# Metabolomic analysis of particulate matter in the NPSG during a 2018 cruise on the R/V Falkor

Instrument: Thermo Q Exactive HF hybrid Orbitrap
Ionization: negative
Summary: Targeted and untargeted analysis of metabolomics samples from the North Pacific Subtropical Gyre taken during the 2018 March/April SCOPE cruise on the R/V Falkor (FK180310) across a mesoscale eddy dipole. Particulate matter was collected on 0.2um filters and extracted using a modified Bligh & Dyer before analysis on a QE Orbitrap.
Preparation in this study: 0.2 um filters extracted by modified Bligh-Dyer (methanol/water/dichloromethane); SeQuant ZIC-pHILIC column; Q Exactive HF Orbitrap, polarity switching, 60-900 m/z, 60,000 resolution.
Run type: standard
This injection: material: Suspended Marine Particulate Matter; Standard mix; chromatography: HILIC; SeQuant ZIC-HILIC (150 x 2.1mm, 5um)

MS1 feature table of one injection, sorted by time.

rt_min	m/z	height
7.50	158.007	9.9e4
7.52	61.017	4.6e5
7.53	60.967	5.7e5
7.55	150.041	5.5e5
7.55	61.002	3.2e5
7.55	160.097	1.4e5
7.55	190.022	7.3e4
7.59	65.013	6.0e5
7.59	160.051	1.4e5
7.59	293.176	9.0e4
7.62	61.009	1.6e5
7.62	333.156	1.1e5
7.62	206.952	9.4e4
7.64	213.073	1.1e5
7.65	82.040	5.8e5
7.65	82.029	5.6e5
7.65	68.013	5.1e5
7.65	65.013	5.0e5
7.65	81.045	4.9e5
7.65	105.045	4.8e5
7.65	61.017	4.5e5
7.65	134.035	4.3e5
7.65	157.051	4.0e5
7.65	163.062	3.9e5
7.65	133.051	2.9e5
7.65	175.061	2.8e5
7.65	149.046	2.1e5
7.65	114.019	2.0e5
7.65	227.343	1.6e5
7.65	196.866	1.5e5
7.65	203.869	1.2e5
7.65	110.043	1.0e5
7.67	131.035	4.6e5
7.67	121.051	4.2e5
7.67	120.056	4.1e5
7.67	130.040	3.8e5
7.67	118.040	3.4e5
7.67	90.009	1.6e5
7.67	61.004	1.5e5
7.67	187.062	1.2e5
